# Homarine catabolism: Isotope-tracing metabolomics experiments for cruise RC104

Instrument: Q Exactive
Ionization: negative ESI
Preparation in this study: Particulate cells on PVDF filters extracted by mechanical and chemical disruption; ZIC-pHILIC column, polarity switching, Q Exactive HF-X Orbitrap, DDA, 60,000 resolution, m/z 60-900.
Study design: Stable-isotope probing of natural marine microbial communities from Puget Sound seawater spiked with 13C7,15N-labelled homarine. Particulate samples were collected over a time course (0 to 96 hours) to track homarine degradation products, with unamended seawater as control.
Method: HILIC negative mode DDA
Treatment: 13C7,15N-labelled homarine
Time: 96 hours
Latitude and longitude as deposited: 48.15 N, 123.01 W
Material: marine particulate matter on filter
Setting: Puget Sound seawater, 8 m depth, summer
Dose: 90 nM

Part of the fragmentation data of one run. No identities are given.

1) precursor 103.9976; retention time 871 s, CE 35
88.569 ... 108
75.876 ... 140
74.915 ... 133
72.672 ... 144
61.315 ... 107
60.008 ... 999
58.509 ... 123
56.601 ... 112
56.565 ... 108
52.816 ... 110
52.712 ... 108

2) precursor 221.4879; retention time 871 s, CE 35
214.218 ... 501
214.205 ... 999
207.114 ... 112
182.050 ... 109
140.938 ... 106
140.932 ... 233
139.936 ... 141
138.936 ... 172
96.959 ... 121
82.945 ... 122
75.930 ... 96

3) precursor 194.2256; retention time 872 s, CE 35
96.959 ... 999

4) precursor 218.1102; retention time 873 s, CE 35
155.950 ... 22
138.936 ... 433
137.940 ... 999
136.939 ... 224
98.955 ... 77
97.958 ... 41
96.959 ... 132

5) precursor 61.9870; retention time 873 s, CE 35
61.995 ... 281
61.987 ... 999

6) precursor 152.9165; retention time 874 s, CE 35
152.917 ... 999

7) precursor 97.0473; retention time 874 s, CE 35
79.956 ... 999

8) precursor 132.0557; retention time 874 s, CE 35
132.056 ... 999
105.045 ... 369
91.029 ... 976
88.039 ... 111
84.042 ... 68
81.045 ... 193
77.013 ... 111
75.923 ... 62
70.044 ... 76
67.029 ... 667
65.013 ... 121

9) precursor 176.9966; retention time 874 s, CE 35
97.039 ... 23
96.959 ... 999

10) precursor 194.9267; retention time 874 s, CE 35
96.959 ... 999

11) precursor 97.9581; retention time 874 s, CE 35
97.958 ... 999
81.952 ... 13
80.960 ... 6
80.955 ... 37

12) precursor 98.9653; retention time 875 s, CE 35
98.963 ... 999
81.952 ... 193

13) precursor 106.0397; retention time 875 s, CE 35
106.040 ... 999
79.029 ... 8
65.013 ... 154
64.018 ... 110

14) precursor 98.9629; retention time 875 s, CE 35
98.963 ... 999
81.952 ... 207

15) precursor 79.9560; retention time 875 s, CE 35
79.956 ... 999

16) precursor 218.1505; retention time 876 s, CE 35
155.950 ... 23
138.936 ... 614
137.940 ... 999
136.939 ... 287
98.955 ... 104
97.958 ... 40
96.959 ... 169

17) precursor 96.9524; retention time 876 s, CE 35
79.956 ... 999

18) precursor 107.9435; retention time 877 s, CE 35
107.944 ... 999
95.951 ... 7
79.956 ... 119
66.017 ... 10
65.997 ... 15
65.013 ... 35

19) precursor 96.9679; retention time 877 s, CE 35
79.956 ... 999

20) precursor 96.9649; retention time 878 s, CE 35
79.956 ... 999

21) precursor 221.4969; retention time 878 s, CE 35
147.965 ... 542
142.864 ... 561
140.932 ... 849
139.936 ... 999
138.936 ... 606
50.992 ... 488

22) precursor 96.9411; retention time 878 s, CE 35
79.956 ... 999

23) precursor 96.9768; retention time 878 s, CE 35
79.956 ... 999

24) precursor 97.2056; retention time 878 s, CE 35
79.956 ... 999

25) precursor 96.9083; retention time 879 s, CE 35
79.956 ... 999

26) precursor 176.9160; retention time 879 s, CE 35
176.916 ... 38
96.959 ... 999

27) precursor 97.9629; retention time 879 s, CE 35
97.963 ... 999
81.952 ... 103
80.960 ... 40
80.955 ... 220

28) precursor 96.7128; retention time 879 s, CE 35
79.956 ... 999

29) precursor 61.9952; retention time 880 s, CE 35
61.995 ... 271
61.987 ... 999

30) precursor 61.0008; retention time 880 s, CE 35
60.992 ... 999

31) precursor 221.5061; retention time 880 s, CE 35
140.933 ... 701
139.936 ... 999
138.936 ... 983

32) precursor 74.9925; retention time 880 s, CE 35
74.993 ... 999
59.966 ... 11

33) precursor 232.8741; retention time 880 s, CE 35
232.874 ... 497
170.927 ... 93
152.917 ... 999
96.959 ... 360

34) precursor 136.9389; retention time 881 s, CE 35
136.939 ... 999

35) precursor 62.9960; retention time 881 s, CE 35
62.996 ... 999
59.988 ... 5
56.081 ... 6

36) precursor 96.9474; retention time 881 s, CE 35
79.956 ... 999

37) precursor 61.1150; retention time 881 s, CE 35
60.992 ... 999

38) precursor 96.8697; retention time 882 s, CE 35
79.956 ... 999

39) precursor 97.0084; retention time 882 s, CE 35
79.956 ... 999

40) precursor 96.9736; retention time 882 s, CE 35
79.956 ... 999

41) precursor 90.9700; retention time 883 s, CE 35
90.970 ... 999
80.889 ... 9
75.961 ... 32
75.881 ... 7
74.990 ... 177
64.018 ... 31
59.966 ... 28
59.077 ... 10
59.062 ... 8
59.013 ... 8
50.002 ... 150

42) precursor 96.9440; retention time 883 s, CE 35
79.956 ... 999

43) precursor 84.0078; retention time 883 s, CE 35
68.987 ... 557
57.033 ... 999
53.046 ... 500

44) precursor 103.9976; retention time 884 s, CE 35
98.758 ... 78
91.172 ... 77
81.546 ... 89
73.011 ... 89
65.372 ... 86
62.652 ... 67
60.008 ... 999
51.171 ... 95

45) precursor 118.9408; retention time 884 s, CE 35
118.941 ... 999
95.951 ... 313

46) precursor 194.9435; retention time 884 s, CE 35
96.959 ... 999

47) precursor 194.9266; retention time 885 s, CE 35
96.959 ... 999

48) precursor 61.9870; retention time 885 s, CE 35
61.995 ... 263
61.987 ... 999

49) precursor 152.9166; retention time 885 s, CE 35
152.917 ... 999

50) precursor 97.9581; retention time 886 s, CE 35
97.958 ... 999
81.952 ... 14
80.955 ... 40
79.956 ... 6

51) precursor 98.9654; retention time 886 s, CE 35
98.963 ... 999
81.952 ... 204

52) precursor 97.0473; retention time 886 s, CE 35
79.956 ... 999

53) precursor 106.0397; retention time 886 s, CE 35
106.040 ... 999
79.029 ... 8
65.013 ... 146
64.018 ... 115
59.995 ... 7

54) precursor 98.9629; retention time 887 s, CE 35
98.963 ... 999
81.952 ... 195

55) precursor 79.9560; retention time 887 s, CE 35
79.956 ... 999

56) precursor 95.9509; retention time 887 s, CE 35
95.951 ... 97
79.956 ... 999
77.968 ... 34

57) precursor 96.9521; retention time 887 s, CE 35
79.956 ... 999

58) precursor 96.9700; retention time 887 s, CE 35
79.956 ... 999

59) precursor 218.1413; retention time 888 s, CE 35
138.936 ... 611
137.940 ... 999
136.939 ... 294
98.955 ... 92
97.958 ... 34
96.959 ... 162

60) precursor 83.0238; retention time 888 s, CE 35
83.024 ... 999
65.013 ... 16

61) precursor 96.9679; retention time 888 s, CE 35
79.956 ... 999

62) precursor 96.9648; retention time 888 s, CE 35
79.956 ... 999

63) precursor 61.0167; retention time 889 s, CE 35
60.992 ... 999
